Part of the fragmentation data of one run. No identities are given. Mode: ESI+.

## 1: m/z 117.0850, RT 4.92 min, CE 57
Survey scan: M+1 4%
{"masses": [75.063, 89.090, 107.100, 110.909, 117.085], "heights": [10, 78, 9, 9, 999]}

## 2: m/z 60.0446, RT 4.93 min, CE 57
{"masses": [60.045, 60.058, 60.064, 60.081], "heights": [999, 145, 542, 742]}

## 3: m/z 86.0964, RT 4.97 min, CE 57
{"masses": [69.070, 86.096], "heights": [79, 999]}

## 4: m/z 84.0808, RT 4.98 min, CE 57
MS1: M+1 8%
{"masses": [56.050, 84.081], "heights": [531, 999]}

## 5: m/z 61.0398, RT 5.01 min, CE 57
{"masses": [52.363, 61.040], "heights": [14, 999]}

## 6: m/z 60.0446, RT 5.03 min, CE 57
{"masses": [60.045, 60.058, 60.064, 60.081], "heights": [999, 182, 618, 184]}

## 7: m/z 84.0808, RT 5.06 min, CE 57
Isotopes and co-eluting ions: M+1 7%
{"masses": [56.050, 84.081], "heights": [198, 999]}

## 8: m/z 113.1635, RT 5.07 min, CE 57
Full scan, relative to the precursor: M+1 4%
{"masses": [67.054, 68.057, 73.073, 95.924, 96.089], "heights": [146, 219, 139, 166, 999]}

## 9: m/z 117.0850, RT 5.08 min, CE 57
{"masses": [50.047, 59.262, 68.541, 69.361, 94.797, 117.085], "heights": [104, 107, 121, 113, 121, 999]}

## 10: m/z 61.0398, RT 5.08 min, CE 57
{"masses": [61.040], "heights": [999]}

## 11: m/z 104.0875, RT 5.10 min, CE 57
{"masses": [58.065, 59.073, 60.081], "heights": [194, 51, 999]}

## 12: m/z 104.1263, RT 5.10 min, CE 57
{"masses": [58.065, 59.073, 60.081], "heights": [204, 48, 999]}

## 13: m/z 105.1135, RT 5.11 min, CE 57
{"masses": [58.065, 59.069, 60.081, 61.084, 105.110], "heights": [26, 43, 140, 190, 999]}

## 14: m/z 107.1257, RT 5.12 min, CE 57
{"masses": [60.081, 61.084, 62.092, 63.096, 107.126], "heights": [18, 70, 17, 20, 999]}

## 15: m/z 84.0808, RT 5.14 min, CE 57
{"masses": [56.050, 84.081], "heights": [363, 999]}

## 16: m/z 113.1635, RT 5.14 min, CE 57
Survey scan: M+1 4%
{"masses": [77.022, 96.089], "heights": [298, 999]}

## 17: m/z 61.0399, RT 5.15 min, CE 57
{"masses": [61.040, 61.084], "heights": [999, 30]}

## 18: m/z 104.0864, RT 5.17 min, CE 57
{"masses": [58.065, 60.081], "heights": [220, 999]}

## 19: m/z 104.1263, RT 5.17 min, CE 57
{"masses": [58.065, 59.073, 60.081], "heights": [201, 51, 999]}

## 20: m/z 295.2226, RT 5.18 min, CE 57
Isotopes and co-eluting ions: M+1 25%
{"masses": [58.065, 60.081, 104.107], "heights": [43, 171, 999]}

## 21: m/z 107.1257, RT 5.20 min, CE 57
{"masses": [60.081, 61.084, 62.092, 107.126], "heights": [19, 69, 21, 999]}

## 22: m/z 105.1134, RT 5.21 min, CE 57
{"masses": [58.065, 59.069, 60.081, 61.084, 105.110], "heights": [31, 45, 133, 202, 999]}

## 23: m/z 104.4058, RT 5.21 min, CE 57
{"masses": [58.065, 60.081], "heights": [199, 999]}

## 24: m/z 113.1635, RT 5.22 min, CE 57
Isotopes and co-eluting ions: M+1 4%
{"masses": [58.903, 82.876, 96.089], "heights": [347, 328, 999]}

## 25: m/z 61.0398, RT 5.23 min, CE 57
{"masses": [53.651, 54.354, 54.723, 61.040], "heights": [15, 17, 19, 999]}

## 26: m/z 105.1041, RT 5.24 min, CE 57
{"masses": [58.065, 59.069, 60.081, 61.084], "heights": [142, 163, 629, 999]}

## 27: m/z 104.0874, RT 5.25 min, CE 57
{"masses": [58.065, 59.073, 60.081], "heights": [219, 51, 999]}

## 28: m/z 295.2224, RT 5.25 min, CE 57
{"masses": [60.081, 81.059, 104.107, 154.906], "heights": [166, 55, 999, 52]}

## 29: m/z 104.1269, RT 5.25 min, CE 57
{"masses": [58.065, 59.073, 60.081], "heights": [213, 44, 999]}

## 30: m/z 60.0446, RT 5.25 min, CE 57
{"masses": [54.766, 60.045], "heights": [11, 999]}

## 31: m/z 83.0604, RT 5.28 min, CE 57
{"masses": [56.050, 83.060], "heights": [28, 999]}

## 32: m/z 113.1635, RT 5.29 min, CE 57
{"masses": [66.115, 69.137, 96.089, 113.163], "heights": [43, 386, 52, 999]}

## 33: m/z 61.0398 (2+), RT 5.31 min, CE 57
{"masses": [61.040, 82.336, 84.115, 109.306], "heights": [999, 14, 15, 13]}

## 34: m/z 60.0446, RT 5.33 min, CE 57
{"masses": [51.487, 60.045], "heights": [13, 999]}

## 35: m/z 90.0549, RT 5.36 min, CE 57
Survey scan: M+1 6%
{"masses": [72.081, 90.055], "heights": [966, 999]}

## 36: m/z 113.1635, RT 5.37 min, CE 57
{"masses": [68.058, 95.061, 96.045, 96.089], "heights": [177, 455, 162, 999]}

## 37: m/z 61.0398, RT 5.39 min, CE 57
{"masses": [61.040], "heights": [999]}

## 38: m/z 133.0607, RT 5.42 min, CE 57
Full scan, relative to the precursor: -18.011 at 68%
{"masses": [74.498, 82.587, 116.673], "heights": [896, 999, 937]}

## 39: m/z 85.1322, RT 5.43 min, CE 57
{"masses": [66.115, 68.130, 85.132], "heights": [910, 999, 469]}

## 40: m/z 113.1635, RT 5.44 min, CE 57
{"masses": [53.996, 56.058, 71.023, 95.060, 96.089], "heights": [186, 197, 196, 594, 999]}

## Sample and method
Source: Homo sapiens
Acquired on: Thermo Q Exactive HF hybrid Orbitrap
Time: 4 days
Strain: A549
Treatment: mock infection (DMEM only)
Material: A549 cells
Sample: genotype: Human
Title: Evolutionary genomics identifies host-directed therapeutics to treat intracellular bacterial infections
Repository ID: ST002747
